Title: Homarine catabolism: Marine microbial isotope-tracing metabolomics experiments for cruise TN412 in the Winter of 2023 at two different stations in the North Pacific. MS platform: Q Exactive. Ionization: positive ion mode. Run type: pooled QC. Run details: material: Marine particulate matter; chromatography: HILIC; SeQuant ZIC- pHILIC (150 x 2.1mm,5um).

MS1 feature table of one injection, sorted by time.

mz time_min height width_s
121.029 0.04 5.7e4 5
159.138 0.04 5.3e4 5
83.086 0.06 2.1e5 6
109.029 0.06 1.9e5 5
123.044 0.06 1.4e5 6
117.091 0.06 1.3e5 6
121.101 0.06 1.2e5 6
103.076 0.06 1.2e5 6
79.055 0.06 1.1e5 6
137.133 0.06 1.1e5 6
119.086 0.06 7.2e4 6
111.117 0.06 6.2e4 6
133.101 0.06 3.9e4 6
109.102 0.07 2.0e5 6
113.060 0.07 2.0e5 6
69.071 0.07 1.8e5 6
121.065 0.07 1.7e5 6
99.045 0.07 1.7e5 5
371.101 0.07 1.6e5 6
135.117 0.07 1.4e5 6
257.248 0.07 1.2e5 5
105.070 0.07 1.1e5 6
83.050 0.07 1.1e5 6
153.127 0.07 1.0e5 5
170.027 0.07 9.7e4 5
135.081 0.07 9.6e4 6
153.055 0.07 9.2e4 5
109.065 0.07 7.6e4 6
111.044 0.07 7.5e4 6
113.096 0.07 6.6e4 5
137.060 0.07 6.6e4 6
97.102 0.07 6.3e4 5
115.112 0.07 6.1e4 6
105.034 0.07 5.8e4 6
71.086 0.07 5.5e4 4
149.045 0.07 5.4e4 5
139.075 0.07 5.3e4 5
135.044 0.07 3.8e4 4
133.065 0.07 3.7e4 6
133.068 0.07 3.1e4 5
140.115 0.07 2.9e4 5
161.096 0.07 2.2e4 5
97.065 0.09 1.9e5 6
72.045 0.09 1.6e5 5
136.022 0.09 1.3e5 27
84.045 0.09 1.3e5 6
127.075 0.09 1.3e5 7
111.081 0.09 1.2e5 5
125.096 0.09 1.0e5 5
123.117 0.09 9.7e4 6
127.112 0.09 8.8e4 6
145.122 0.09 7.1e4 6
159.026 0.09 5.1e4 5
163.075 0.09 3.6e4 4
185.117 0.09 2.4e4 5
228.069 0.11 2.1e5 6
215.164 0.11 8.7e4 6
226.053 0.11 6.9e4 10
160.097 0.11 6.9e4 6
178.144 0.12 1.1e5 4
76.076 0.12 1.1e5 5
101.071 0.12 9.7e4 5
142.123 0.12 9.3e4 7
89.071 0.12 6.4e4 5
104.107 0.12 4.8e4 4
73.077 0.14 2.1e5 4
80.050 0.14 1.9e5 36
716.830 0.14 1.4e5 20
486.840 0.14 1.3e5 18
408.146 0.14 1.3e5 12
68.050 0.14 9.1e4 7
66.035 0.14 8.8e4 8
362.023 0.14 7.2e4 20
84.081 0.14 7.2e4 9
60.082 0.14 6.9e4 15
382.130 0.14 6.8e4 29
98.061 0.14 5.9e4 6
366.107 0.14 5.5e4 4
103.087 0.14 5.4e4 7
73.040 0.14 3.9e4 7
117.103 0.14 3.8e4 8
124.048 0.14 3.5e4 6
358.919 0.15 1.5e5 16
334.944 0.15 1.3e5 47
166.975 0.15 9.0e4 37
256.059 0.15 8.1e4 39
592.829 0.15 6.4e4 20
226.905 0.15 5.9e4 11
78.956 0.15 5.5e4 24
314.903 0.15 4.8e4 20
215.077 0.15 4.6e4 17
354.099 0.17 2.0e5 43
363.088 0.17 1.8e5 15
212.033 0.17 1.6e5 51
694.848 0.17 1.0e5 15
654.829 0.17 9.8e4 9
168.925 0.17 6.1e4 10
486.865 0.18 1.9e5 21
632.848 0.18 1.6e5 14
235.921 0.18 1.5e5 18
610.865 0.18 1.0e5 9
800.811 0.18 1.0e5 19
250.892 0.18 9.0e4 26
108.081 0.18 8.9e4 25
521.359 0.18 6.2e4 35
436.342 0.18 6.0e4 96
184.920 0.18 5.8e4 26
329.280 0.18 4.9e4 8
228.232 0.18 3.5e4 19
274.936 0.20 1.9e5 19
113.118 0.20 7.2e4 7
738.811 0.20 6.5e4 15
368.098 0.20 6.0e4 12
208.939 0.22 2.0e5 23
275.914 0.22 6.9e4 18
442.901 0.22 5.4e4 12
107.070 0.22 3.3e4 11
407.151 0.23 7.5e4 30
778.830 0.23 4.5e4 33
213.094 0.23 3.1e4 9
424.864 0.25 1.6e5 21
530.829 0.25 7.5e4 9
122.097 0.25 6.3e4 19
106.972 0.25 6.3e4 19
149.014 0.26 5.7e4 25
310.045 0.26 3.5e4 24
362.093 0.28 1.6e5 55
592.804 0.28 3.7e4 10
112.421 0.29 4.0e4 16
114.128 0.29 3.5e4 13
178.123 0.31 6.9e4 37
105.043 0.31 6.8e4 25
708.511 0.31 2.8e4 6
285.201 0.32 1.0e5 77
370.138 0.32 4.1e4 7
139.988 0.32 3.7e4 8
428.276 0.34 2.1e5 96
312.229 0.34 6.4e4 16
261.121 0.34 5.4e4 60
285.181 0.34 5.1e4 5
375.971 0.34 3.8e4 7
115.076 0.34 2.7e4 6
394.189 0.34 2.4e4 6
520.355 0.36 1.7e5 47
335.978 0.36 7.1e4 60
195.088 0.36 3.7e4 68
69.045 0.36 2.3e4 9
91.051 0.39 3.1e4 8
822.793 0.40 3.5e4 7
462.917 0.40 3.4e4 26
199.181 0.40 2.9e4 7
233.112 0.40 2.6e4 8
62.061 0.40 2.5e4 15
77.039 0.40 2.4e4 7
215.164 0.42 4.4e4 11
170.950 0.42 3.2e4 8
82.066 0.45 5.5e4 50
358.234 0.47 8.1e4 74
435.182 0.48 9.1e4 43
357.967 0.48 3.7e4 37
370.139 0.48 2.7e4 5
228.232 0.48 2.7e4 8
329.280 0.50 3.8e4 9
166.098 0.50 3.6e4 16
114.128 0.50 2.7e4 27
96.045 0.50 2.6e4 14
93.045 0.51 2.3e4 5
310.061 0.54 5.3e4 58
199.181 0.54 2.7e4 5
152.047 0.54 2.5e4 5
355.934 0.56 3.7e4 11
402.016 0.56 3.0e4 14
88.113 0.57 1.0e5 86
286.213 0.57 6.1e4 70
73.077 0.57 3.4e4 20
506.881 0.57 2.4e4 9
112.421 0.59 3.7e4 10
285.181 0.62 4.0e4 18
359.237 0.62 3.3e4 11
141.114 0.65 2.7e4 6
142.123 0.65 2.4e4 6
89.072 0.67 3.0e4 39
257.153 0.68 1.1e5 79
152.047 0.68 3.6e4 80
213.094 0.68 3.3e4 20
275.914 0.72 3.7e4 8
329.280 0.72 3.2e4 21
97.065 0.72 2.6e4 9
342.108 0.73 1.6e5 83
74.061 0.73 1.1e5 89
216.096 0.73 2.9e4 19
147.959 0.73 2.7e4 8
93.045 0.73 2.5e4 8
112.050 0.75 2.7e4 8
199.169 0.76 2.3e4 7
112.051 0.78 3.5e4 19
149.117 0.78 3.5e4 18
112.421 0.79 4.7e4 9
105.045 0.79 4.5e4 84
136.062 0.79 3.2e4 18
